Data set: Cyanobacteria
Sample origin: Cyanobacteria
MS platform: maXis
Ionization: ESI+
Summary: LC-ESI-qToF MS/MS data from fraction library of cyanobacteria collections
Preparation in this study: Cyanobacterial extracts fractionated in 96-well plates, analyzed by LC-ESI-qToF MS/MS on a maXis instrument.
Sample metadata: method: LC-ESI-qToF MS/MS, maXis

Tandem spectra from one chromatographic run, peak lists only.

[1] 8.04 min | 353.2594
110.104,54
142.160,81
162.143,57
183.077,55
185.032,52
194.169,56
209.121,49
220.211,59
249.156,67
249.930,52
257.168,61
263.246,49
267.165,55
271.188,53
295.172,51
295.292,51
299.273,81
303.218,48
318.302,62
324.998,55
328.968,58
331.152,64
332.221,52
334.297,59
335.280,100
335.302,58
350.244,58
351.243,60

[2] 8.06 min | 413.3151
105.069,14
147.069,12
153.151,12
209.147,14
218.030,14
228.087,12
229.119,13
235.096,13
281.905,14
285.180,12
286.169,13
290.135,14
302.182,19
304.259,13
306.348,14
311.389,12
320.307,12
324.689,14
329.314,13
341.375,16
346.106,14
348.673,24
367.195,23
371.173,12
371.238,14
376.316,100
377.319,22
392.343,12

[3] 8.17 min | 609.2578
257.941,25
267.109,23
271.103,29
314.071,23
475.213,37
476.225,27
478.241,33
485.237,47
486.219,24
499.202,26
504.246,37
505.257,37
517.215,43
521.241,36
522.223,34
533.247,29
539.952,23
550.254,100
551.273,41
551.787,25
559.237,25
560.227,42
563.273,25
564.275,27
577.249,29
590.382,38
591.260,34
606.374,40

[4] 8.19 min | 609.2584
270.179,51
358.158,45
421.239,55
432.713,44
452.502,46
463.882,53
475.217,51
476.212,93
477.230,57
503.238,63
503.287,47
504.255,59
531.236,89
533.302,51
533.334,46
534.267,47
549.243,44
550.165,47
550.258,100
552.264,62
559.237,72
560.248,48
577.244,86
590.387,53
591.257,45
591.392,52
592.260,58
592.346,47

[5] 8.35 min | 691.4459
171.116,6
201.165,6
206.155,6
264.876,6
301.283,7
305.137,6
333.158,6
337.240,10
338.243,7
355.013,6
375.770,6
376.129,6
376.240,7
376.318,100
376.837,6
377.320,38
378.282,8
378.325,12
379.076,6
393.329,8
423.178,6
426.377,6
497.280,6
559.153,7
607.072,7
622.366,7
671.964,6
681.798,6

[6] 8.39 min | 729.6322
84.897,5
184.072,5
226.944,6
234.111,5
309.135,5
325.213,6
335.149,5
343.010,5
358.010,5
358.133,6
364.998,7
376.249,5
376.318,100
377.320,16
378.329,14
381.304,5
392.903,5
398.224,5
399.289,5
412.939,5
490.116,5
606.279,5
655.246,5
678.373,5
685.441,5
686.902,5
691.338,5
726.419,12

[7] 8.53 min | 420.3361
127.152,22
151.106,23
170.016,18
180.048,18
206.147,22
217.079,20
220.169,29
237.132,18
248.226,32
249.208,100
264.194,25
271.712,18
278.211,48
279.215,16
281.192,29
289.200,33
290.211,88
293.181,21
304.227,17
312.155,18
345.251,17
357.710,24
361.197,16
367.241,18
375.310,18
400.327,19
402.335,57
403.346,25

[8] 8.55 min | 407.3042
124.072,65
199.146,100
201.125,67
201.959,62
226.949,67
237.219,57
241.038,86
278.125,81
283.070,71
283.227,59
287.204,86
311.252,71
319.197,75
324.833,70
328.080,70
345.066,59
354.297,65
373.851,60
378.313,68
380.123,68
383.168,65
384.193,57
403.056,73
404.294,54
404.348,86
405.262,57

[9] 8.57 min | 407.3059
151.883,100
157.100,54
188.052,56
198.968,71
211.204,71
263.174,72
282.888,66
293.205,65
295.052,65
310.908,62
329.198,54
337.122,59
337.927,69
339.806,63
350.154,65
353.076,69
355.328,69
359.316,71
363.725,72
367.179,59
368.283,62
368.749,65
369.346,56
374.932,72
380.068,56
390.743,69
391.227,57
405.248,68

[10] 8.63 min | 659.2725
188.112,5
216.830,5
263.133,6
277.166,5
305.181,5
311.069,6
322.165,6
323.123,6
324.897,6
339.290,100
340.291,45
341.295,11
347.177,9
381.343,5
425.239,5
431.265,5
448.223,5
473.110,6
483.265,5
489.287,6
505.221,5
519.584,6
569.279,5
594.422,6
621.883,6
640.287,5
656.282,16
657.412,9

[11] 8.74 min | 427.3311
79.927,13
94.066,14
159.110,12
172.123,13
175.158,15
195.099,14
217.162,12
220.938,13
225.171,13
226.952,29
227.955,13
253.755,12
257.146,12
263.117,12
264.125,14
288.930,13
289.924,14
324.399,16
335.363,12
346.677,13
373.242,100
374.193,17
374.243,13
377.988,17
398.255,14
413.302,13
423.780,14
425.328,12

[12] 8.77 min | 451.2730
101.018,4
128.070,4
133.085,5
135.055,4
135.101,4
157.097,4
163.007,4
169.052,4
227.074,5
277.209,4
309.143,5
314.858,4
318.027,4
321.322,4
339.287,10
354.656,4
365.868,5
370.700,5
383.283,5
395.220,83
396.222,25
397.234,4
413.236,4
417.252,4
431.269,5
433.197,4
449.251,4
451.279,100

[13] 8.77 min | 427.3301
145.102,41
147.117,30
158.964,27
219.213,30
222.927,39
223.108,25
226.954,28
237.154,32
249.149,31
258.740,38
288.920,47
349.267,34
353.191,27
357.303,25
368.057,31
373.237,100
374.250,44
410.389,28
425.296,30

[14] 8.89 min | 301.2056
95.082,10
111.120,9
147.116,8
167.143,8
174.155,7
184.883,8
221.223,7
227.886,8
238.235,9
239.234,12
240.243,43
241.243,12
256.097,11
256.247,7
257.247,59
258.197,8
258.253,100
259.259,9
260.255,9
275.258,9
276.260,20
279.165,12
281.215,8
282.123,7
285.180,8
298.347,9
299.198,15

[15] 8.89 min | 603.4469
198.077,57
221.223,59
231.097,64
233.120,59
263.120,57
265.132,51
287.052,64
287.127,60
287.191,60
287.687,59
325.174,57
325.271,56
347.196,49
362.129,63
379.274,57
440.191,59
461.794,52
474.208,67
488.377,55
519.254,61
544.296,51
546.383,49
547.221,53
566.397,60
570.469,51
588.397,52
600.334,100
600.480,63

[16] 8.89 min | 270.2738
141.090,100
179.870,64
213.831,69
237.188,82
241.840,69

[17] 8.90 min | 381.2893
96.088,30
135.123,37
168.184,27
203.177,27
221.228,49
238.226,28
241.057,23
263.156,35
264.935,25
279.964,22
295.199,66
296.193,56
296.333,26
301.032,25
301.219,27
303.170,23
305.180,23
313.203,78
317.202,25
331.212,89
332.209,25
336.214,25
341.204,23
342.237,28
359.966,33
360.250,100
378.333,23
379.284,97

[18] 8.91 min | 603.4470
184.061,48
185.136,41
186.000,36
199.126,36
205.088,37
236.165,42
257.200,48
310.231,44
317.212,42
325.181,44
333.292,49
345.237,38
347.166,37
407.235,40
424.259,37
443.253,50
458.701,50
469.930,40
491.235,53
512.391,37
522.602,37
537.410,38
545.047,57
545.322,38
576.469,39
583.501,42
601.423,100
601.438,57

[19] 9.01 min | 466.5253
62.034,70
124.074,75
195.021,82
201.057,65
240.260,100
242.278,83
249.181,82
262.923,65
288.936,72
293.130,75
302.673,80
305.151,72
308.162,78
313.274,87
329.180,65
350.690,68
350.866,67
365.279,73
366.132,67
383.146,82
394.688,67
399.193,75
420.177,80
420.295,67
422.113,75
426.266,67
443.170,70
464.298,88

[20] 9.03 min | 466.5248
97.017,93
142.089,97
144.079,92
155.088,75
161.132,68
183.130,78
275.287,76
289.945,81
330.934,90
341.804,64
353.019,80
357.977,80
361.272,81
382.843,68
393.178,80
398.234,83
398.806,64
403.295,69
406.156,75
422.345,100
422.865,78
427.165,66
427.351,75
440.247,64
441.284,92
458.875,88
464.326,66
464.413,75

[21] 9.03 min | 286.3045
97.068,12
102.093,9
115.077,9
133.050,8
140.117,11
147.112,13
148.089,8
167.142,9
172.005,10
220.931,5
243.007,8
266.263,9
268.314,8
275.029,9
284.292,100

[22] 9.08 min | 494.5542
96.080,66
140.065,59
177.115,56
239.132,61
257.085,67
288.916,100
289.915,75
289.942,66
307.667,73
346.206,61
356.905,58
362.189,56
373.039,66
382.279,67
382.314,61
410.152,61
413.148,73
415.157,83
421.047,66
451.179,73
457.312,58
457.977,72
470.186,61
475.716,66
489.344,72
492.352,72
492.544,100
492.727,61

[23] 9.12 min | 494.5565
67.928,51
125.067,43
132.920,57
169.065,44
183.969,42
220.934,51
225.159,44
226.950,100
268.164,44
281.134,42
288.917,85
290.921,44
379.296,43
394.052,67
407.717,48
420.181,53
425.134,49
425.699,46
430.158,52
430.187,47
447.352,53
447.794,46
451.288,44
451.327,48
454.974,46
462.332,57
469.377,53
492.294,47

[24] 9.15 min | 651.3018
137.057,14
159.085,15
211.062,15
226.953,15
291.181,14
319.232,21
373.219,14
395.934,14
460.217,14
510.909,15
519.365,22
533.259,14
547.270,15
561.283,100
562.280,24
563.298,15
574.296,18
578.290,14
588.212,17
589.276,78
590.296,23
591.301,21
592.295,22
592.351,16
601.282,19
617.409,17
634.326,14
635.282,17

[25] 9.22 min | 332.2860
86.072,93
140.066,75
149.095,64
168.066,66
192.951,100
207.066,73
226.141,84
233.150,86
237.124,88
239.241,71
257.242,77
266.934,70
287.238,79
288.782,77
290.886,82
293.237,70
313.149,64
313.902,48
316.199,93
317.315,63
318.064,100
323.057,63
323.701,88

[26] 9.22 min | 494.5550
187.096,77
225.016,47
226.952,67
241.129,54
242.292,43
257.114,43
275.054,61
281.285,74
288.925,90
306.865,47
358.148,44
358.175,53
371.258,44
376.238,52
377.161,60
381.297,100
407.228,44
416.206,46
423.347,57
427.324,48
435.348,56
451.087,46
451.357,47
455.341,45
472.796,47
483.499,49
492.168,45
492.380,44

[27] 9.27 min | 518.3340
107.012,11
109.023,12
148.040,11
149.043,11
158.967,11
190.049,13
191.059,12
208.061,26
221.065,26
250.069,18
251.074,11
253.053,31
276.086,100
277.082,17
303.249,13
313.120,13
316.277,14
320.179,13
333.272,21
368.337,11
385.177,11
436.981,11
467.836,11
479.388,11
483.988,11
500.331,34
501.334,22
516.364,30

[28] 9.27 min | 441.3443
170.079,77
239.111,77
242.118,77
249.181,70
255.212,68
261.885,64
298.798,80
305.020,100
313.212,68
316.210,71
327.256,75
332.302,75
336.060,66
339.191,66
344.841,70
355.250,86
363.851,84
371.154,70
372.160,64
372.713,71
373.236,64
421.366,62
433.273,64
435.327,62
438.309,89
439.279,95

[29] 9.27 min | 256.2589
110.860,5
142.073,6
162.023,4
164.148,5
174.061,5
179.051,4
187.161,5
214.122,5
215.032,5
217.074,5
219.199,4
234.947,5
238.256,8
252.153,4
256.262,100

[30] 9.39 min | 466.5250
117.104,68
199.148,49
201.207,56
208.218,58
211.178,49
252.079,54
264.931,63
265.955,49
267.288,51
268.298,55
269.139,55
278.287,59
378.049,55
406.804,51
409.225,100
410.236,54
411.252,50
411.705,54
413.055,54
421.430,85
425.247,54
428.179,63
429.287,59
429.687,81
433.376,51
462.378,73
463.268,62
464.808,60

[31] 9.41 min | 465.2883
153.057,20
183.209,19
218.132,17
223.751,21
226.954,18
242.283,16
264.937,16
290.746,18
293.092,16
326.312,23
330.131,16
351.195,22
366.215,19
381.245,17
394.877,16
398.990,16
409.233,100
410.231,26
417.448,18
420.699,18
420.899,20
423.271,20
430.278,21
439.651,17
445.366,16
445.509,16
462.811,20
463.286,22

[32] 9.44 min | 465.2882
78.997,52
135.060,48
214.081,65
226.952,56
242.289,49
278.248,67
308.876,49
326.873,57
349.871,51
360.872,57
370.720,51
379.215,53
385.233,84
397.179,72
398.267,63
409.258,100
410.238,84
410.333,58
411.774,62
430.117,56
430.910,51
435.422,57
436.327,54
440.796,56
440.859,70
442.256,49
457.198,54
463.780,59

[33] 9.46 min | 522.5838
87.035,84
87.893,76
133.081,69
154.050,71
174.158,67
184.894,96
205.092,78
213.078,69
226.948,91
241.101,67
373.183,67
383.851,65
388.853,87
391.166,76
410.323,100
452.174,69
453.369,73
455.299,80
477.326,69
482.335,85
488.317,100
489.813,100
493.795,69
509.352,96
512.064,71
518.321,78
519.532,89
520.574,78

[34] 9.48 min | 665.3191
219.055,22
226.950,93
237.158,20
340.226,20
354.747,21
383.858,20
464.145,20
473.240,23
474.251,36
490.232,48
504.234,20
526.688,20
526.822,22
546.765,22
561.279,71
561.335,27
575.315,29
589.280,100
590.285,58
591.292,59
592.298,26
599.140,21
601.284,46
602.284,21
619.315,20
620.288,28
662.521,20
663.450,35

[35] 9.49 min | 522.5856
123.121,81
184.886,60
185.059,72
219.987,59
226.949,59
270.321,62
309.090,66
386.233,71
388.843,54
429.433,73
451.287,43
455.303,57
479.347,37
485.216,57
520.153,54
520.557,100

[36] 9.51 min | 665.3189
158.962,17
177.094,15
226.949,47
228.998,15
233.052,15
235.135,17
249.175,18
283.260,16
293.045,15
367.249,19
438.171,15
456.896,15
461.235,16
462.229,16
473.202,15
541.109,17
559.148,15
561.283,45
562.287,41
563.278,23
589.282,100
590.277,49
591.295,53
592.303,62
603.282,17
624.901,15
661.966,16
662.955,18

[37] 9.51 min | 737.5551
158.962,86
184.077,70
226.952,70
236.150,84
264.300,63
269.231,75
279.145,72
317.095,67
317.992,75
395.159,93
404.348,67
412.344,65
414.335,100
439.097,77
453.291,82
459.089,67
469.360,68
474.385,63
476.403,81
480.561,79
495.564,61
568.895,93
586.910,91
612.154,67
648.836,79
663.544,74
701.765,61
734.589,65

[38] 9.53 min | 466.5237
135.051,78
180.151,94
205.200,94
211.240,76
230.907,78
233.175,78
242.293,91
243.297,76
270.301,76
284.324,78
313.156,80
337.302,83
340.182,81
366.213,78
379.294,80
381.231,76
389.939,81
409.247,76
410.259,76
412.664,83
415.771,85
445.381,100
449.296,76
459.167,81
463.319,76
463.387,76
463.772,85
464.501,94

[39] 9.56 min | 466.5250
139.974,47
158.975,51
180.963,57
214.250,54
215.256,75
220.161,54
242.285,100
315.693,61
320.325,49
323.113,51
341.317,48
345.015,56
348.930,59
350.881,51
353.882,52
357.805,56
365.208,57
368.670,65
389.828,71
392.280,62
433.244,57
437.326,75
439.214,52
441.746,52
443.228,51
461.562,48
464.196,68
464.355,51

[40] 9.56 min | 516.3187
126.140,30
128.955,25
158.965,31
168.905,24
173.159,25
188.052,40
199.081,23
206.038,27
219.049,41
242.853,32
248.054,54
253.054,23
274.067,100
308.904,36
316.202,25
377.903,23
385.056,29
388.191,29
407.319,35
408.308,28
414.177,31
420.235,25
473.284,32
474.251,27
478.221,32
498.305,27
514.277,23
514.353,23

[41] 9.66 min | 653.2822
362.924,31
421.230,31
423.250,36
441.247,38
450.275,54
451.207,43
452.217,44
465.227,51
470.797,31
492.204,39
502.241,75
503.241,100
518.802,31
521.289,56
537.247,36
549.286,63
550.286,78
565.276,44
566.287,69
567.290,52
575.263,67
577.273,33
582.741,33
593.284,60
607.283,37
620.425,33
635.294,54
651.309,40

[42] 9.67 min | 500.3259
125.074,23
146.072,20
150.993,19
158.816,19
158.964,34
184.877,17
206.204,20
215.139,19
226.952,100
267.070,24
291.881,18
294.940,18
320.868,17
334.103,17
340.801,20
349.119,22
362.922,40
388.855,23
429.440,18
441.368,20
445.215,17
445.371,25
450.316,19
480.857,20
497.279,20
497.564,20
497.830,26

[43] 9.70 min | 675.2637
158.965,9
171.115,9
226.954,14
252.022,10
252.886,9
275.832,10
277.133,9
369.889,9
404.947,9
443.229,15
446.905,11
498.208,11
515.223,12
516.146,9
541.729,9
543.288,16
545.316,10
549.282,100
550.291,53
550.352,11
551.288,27
571.271,20
588.266,9
616.261,27
617.269,15
631.291,14
670.302,10
673.418,14

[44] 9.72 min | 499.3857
158.964,22
187.111,11
189.235,10
199.142,15
219.157,11
226.952,100
227.002,12
253.247,11
272.080,14
296.866,10
362.926,27
425.867,12
430.912,16
433.313,12
442.833,12
445.349,14
447.818,13
451.304,11
456.733,12
461.334,10
473.361,12
474.800,10
475.203,12
495.576,10
496.569,22
497.441,12
497.794,12
497.832,12

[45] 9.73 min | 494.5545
140.957,44
168.070,47
185.021,34
189.216,33
226.172,43
226.951,100
231.217,51
243.939,34
269.999,51
280.806,40
288.916,34
290.927,48
294.935,44
311.150,35
359.070,38
362.929,27
377.898,33
386.263,33
399.248,33
415.421,35
451.273,30
451.324,34
451.355,34
453.339,38
467.399,39
473.118,35
485.389,50
492.546,48

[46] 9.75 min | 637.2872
158.964,18
226.951,22
362.922,37
422.243,17
430.914,42
459.213,20
473.236,14
476.215,18
485.229,25
486.235,21
498.914,14
499.213,15
503.238,24
504.245,19
518.228,22
531.242,36
549.292,17
550.282,17
559.269,100
560.268,50
561.286,17
587.262,51
588.248,15
591.283,19
619.291,56
620.284,24
621.289,19
634.507,14

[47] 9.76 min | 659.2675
302.032,36
320.872,41
327.294,30
348.104,30
354.944,37
383.077,30
481.838,34
519.206,32
524.307,30
538.230,32
540.203,36
549.296,32
553.208,38
563.196,44
581.203,48
583.267,46
585.254,30
599.261,75
600.258,69
609.253,58
610.252,36
615.274,45
627.254,100
628.273,47
629.267,48
641.272,54
642.260,54
653.755,30

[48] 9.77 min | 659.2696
444.226,13
498.195,10
517.217,10
521.185,12
526.196,11
527.208,13
537.225,21
538.226,15
539.214,21
571.269,15
581.242,21
583.251,12
588.263,12
592.815,14
599.261,100
600.262,71
601.268,11
602.258,11
609.246,19
610.252,12
615.280,11
619.287,30
627.254,42
628.257,16
629.260,13
633.882,10
641.268,14
642.279,24

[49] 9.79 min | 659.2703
481.230,11
499.214,12
505.142,12
509.197,16
525.860,13
526.203,20
537.233,25
538.233,24
541.215,13
555.267,13
571.240,16
576.900,12
583.266,21
584.282,13
599.262,100
600.270,59
601.266,13
609.233,12
610.247,19
616.302,14
619.318,14
626.849,12
627.258,33
628.260,20
641.265,21
642.277,23
648.137,11
656.313,14

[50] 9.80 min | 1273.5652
559.264,3
619.293,23
620.293,7
621.288,3
637.305,100
638.305,43
638.395,2
639.312,6
660.280,3

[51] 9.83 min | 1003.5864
226.949,12
243.961,9
245.029,9
288.923,9
320.867,8
358.864,10
467.534,8
474.849,10
502.237,9
527.336,8
545.122,8
599.573,8
619.291,9
619.454,8
621.236,9
653.274,9
659.209,10
659.285,100
660.283,43
661.292,16
663.032,9
669.284,8
729.199,9
779.336,8
782.585,8
820.393,10
936.866,8
954.223,8
